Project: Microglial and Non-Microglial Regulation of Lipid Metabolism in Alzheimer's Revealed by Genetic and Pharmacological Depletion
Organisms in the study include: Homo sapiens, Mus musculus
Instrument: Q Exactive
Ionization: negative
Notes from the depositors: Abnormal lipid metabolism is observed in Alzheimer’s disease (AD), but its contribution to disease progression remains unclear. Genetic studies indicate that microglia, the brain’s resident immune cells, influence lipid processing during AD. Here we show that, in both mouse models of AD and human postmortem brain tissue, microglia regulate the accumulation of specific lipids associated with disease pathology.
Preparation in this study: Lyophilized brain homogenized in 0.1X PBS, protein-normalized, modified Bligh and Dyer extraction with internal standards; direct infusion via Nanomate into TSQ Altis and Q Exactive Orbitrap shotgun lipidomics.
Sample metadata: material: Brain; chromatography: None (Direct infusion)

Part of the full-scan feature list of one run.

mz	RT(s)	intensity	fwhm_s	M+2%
823.524	94	5.4e4	3	-
597.426	94	5.4e4	2	-
902.598	94	5.3e4	2	-
892.926	94	5.3e4	4	-
858.619	94	5.1e4	2	-
770.932	94	5.1e4	4	-
936.914	94	5.1e4	7	-
780.528	94	5.1e4	5	-
892.577	94	5.1e4	2	-
992.919	94	5.0e4	2	-
538.956	94	5.0e4	5	-
581.431	94	5.0e4	2	-
752.497	94	4.9e4	2	-
920.609	94	4.8e4	3	-
909.545	94	4.8e4	2	-
782.563	94	4.8e4	3	-
788.940	94	4.7e4	3	-
627.377	94	4.7e4	3	-
926.929	94	4.6e4	5	-
842.623	94	4.6e4	2	-
942.922	94	4.5e4	5	-
849.656	94	4.5e4	2	-
500.276	94	4.5e4	9	-
865.498	94	4.3e4	3	-
686.951	94	4.3e4	4	-
852.839	94	4.2e4	7	-
852.934	94	4.1e4	8	-
832.500	94	4.1e4	3	-
795.566	94	4.1e4	2	-
888.932	94	4.1e4	3	-
721.501	94	4.1e4	2	-
894.573	94	4.1e4	3	-
881.514	94	4.0e4	2	-
504.955	94	4.0e4	4	-
786.848	94	4.0e4	4	-
821.626	94	4.0e4	3	-
808.585	94	3.8e4	2	-
830.518	94	3.8e4	3	-
892.614	94	3.7e4	2	-
638.949	94	3.7e4	5	-
780.470	94	3.6e4	3	-
737.533	94	3.6e4	4	-
804.469	94	3.6e4	3	-
943.504	94	3.6e4	3	-
876.619	94	3.5e4	2	-
825.521	94	3.4e4	3	-
800.496	94	3.4e4	2	-
850.605	94	3.4e4	3	-
782.527	94	3.3e4	2	-
737.487	94	3.3e4	2	-
830.482	94	3.2e4	3	-
752.942	94	3.2e4	5	-
902.517	94	3.1e4	3	-
783.490	94	3.1e4	2	-
876.526	94	3.0e4	3	-
910.460	94	3.0e4	2	-
850.566	94	3.0e4	4	-
769.500	94	3.0e4	2	-
918.593	94	2.9e4	4	-
842.587	94	2.8e4	3	-
709.454	94	2.8e4	2	-
636.954	94	2.8e4	4	-
630.537	94	2.8e4	3	-
836.470	94	2.8e4	3	-
524.296	94	2.7e4	3	-
736.948	94	2.7e4	4	-
569.440	94	2.5e4	2	-
916.506	94	2.5e4	4	-
876.583	94	2.5e4	3	-
884.444	94	2.3e4	2	-
779.478	94	2.3e4	2	-
821.466	94	2.3e4	4	-
604.513	94	2.2e4	2	-
872.634	94	2.2e4	5	-
656.572	94	2.1e4	2	-
834.946	94	2.1e4	5	-
641.525	94	2.0e4	3	-
537.208	95	1.4e4	5	-
856.496	96	8.0e3	6	-
509.249	96	7.2e3	4	-
820.639	96	6.1e3	3	-
984.081	96	4.3e3	5	-
834.575	97	9.1e3	5	-
946.577	97	8.1e3	4	-
505.218	97	7.3e3	21	-
521.249	97	4.4e3	5	-
505.203	98	6.1e3	6	-
942.804	98	8.5e3	21	-
776.477	98	5.2e3	5	-
523.192	99	7.8e3	13	-
583.287	99	7.0e3	5	-
625.317	99	6.0e3	5	-
879.497	99	5.4e3	3	-
521.176	99	4.9e3	8	-
535.192	99	4.5e3	3	-
573.481	99	4.8e3	8	-
836.633	101	4.3e4	4	-
787.527	101	3.3e4	4	-
597.426	101	2.9e4	4	39
867.545	101	1.7e4	4	-
822.558	101	1.6e4	19	-
934.938	101	1.4e4	7	-
850.605	101	1.3e4	9	-
631.541	101	9.6e3	17	-
819.569	101	9.6e3	3	-
565.275	101	9.0e3	3	-
889.667	101	8.7e3	4	-
768.456	101	8.0e3	4	-
845.606	101	7.7e3	10	-
954.923	102	7.6e4	2	-
986.912	102	7.4e4	2	15
724.445	102	6.9e4	3	-
854.930	102	6.4e4	2	-
952.832	102	6.0e4	2	-
886.840	102	6.0e4	2	-
798.480	102	5.9e4	2	24
820.929	102	4.9e4	3	-
782.486	102	4.8e4	3	-
754.937	102	4.6e4	2	-
524.275	102	3.9e4	3	-
736.502	102	3.6e4	3	-
681.471	102	3.6e4	3	-
970.916	102	3.5e4	2	-
654.944	102	3.4e4	2	-
509.373	102	3.3e4	3	-
886.919	102	3.0e4	3	-
829.512	102	3.0e4	4	-
920.842	102	3.0e4	4	-
780.527	102	3.0e4	3	-
720.936	102	2.8e4	2	-
754.571	102	2.7e4	6	-
554.951	102	2.7e4	3	-
870.925	102	2.7e4	4	-
581.431	102	2.7e4	3	-
904.927	102	2.7e4	3	-
763.548	102	2.7e4	3	-
848.651	102	2.7e4	10	-
804.934	102	2.5e4	4	-
788.940	102	2.4e4	4	-
830.543	102	2.3e4	3	-
588.952	102	2.1e4	6	-
952.928	102	2.0e4	6	-
926.928	102	1.8e4	3	-
812.514	102	1.8e4	3	-
604.947	102	1.8e4	6	-
704.941	102	1.8e4	5	-
544.314	102	1.8e4	4	-
852.934	102	1.8e4	6	-
530.299	102	1.8e4	4	-
776.546	102	1.7e4	6	-
780.564	102	1.6e4	4	-
603.473	102	1.6e4	3	-
846.499	102	1.6e4	2	-
712.437	102	1.6e4	4	-
786.847	102	1.6e4	6	-
688.946	102	1.6e4	6	-
630.492	102	1.6e4	3	-
737.533	102	1.6e4	4	-
638.950	102	1.6e4	3	-
844.540	102	1.6e4	2	-
721.500	102	1.6e4	2	-
936.914	102	1.5e4	5	-
825.928	102	1.5e4	5	-
822.537	102	1.5e4	4	-
888.932	102	1.5e4	6	-
976.925	102	1.5e4	5	-
754.494	102	1.5e4	3	-
759.488	102	1.5e4	4	-
892.613	102	1.4e4	3	-
757.590	102	1.3e4	3	-
820.850	102	1.3e4	4	-
892.925	102	1.3e4	6	-
918.925	102	1.3e4	5	-
830.624	102	1.2e4	4	-
742.937	102	1.2e4	4	-
770.932	102	1.2e4	6	-
876.482	102	1.1e4	5	-
500.275	102	1.1e4	6	-
903.601	102	1.0e4	10	-
525.207	102	1.0e4	8	-
832.515	102	1.0e4	4	-
784.483	102	9.7e3	11	-
507.322	102	9.6e3	8	-
620.942	102	9.5e3	4	-
861.544	102	9.1e3	2	-
759.470	102	8.7e3	4	-
525.244	102	8.6e3	7	-
524.296	102	8.5e3	8	-
786.944	102	8.1e3	5	-
515.347	102	8.1e3	10	-
824.351	102	8.0e3	9	-
852.838	102	7.9e3	5	-
505.182	102	7.9e3	20	-
852.523	102	7.6e3	4	-
627.528	102	7.5e3	10	-
549.208	102	6.4e3	4	-
533.213	102	6.2e3	9	-
511.228	103	6.2e3	27	-
522.962	103	5.3e3	12	-
539.223	104	6.6e3	16	-
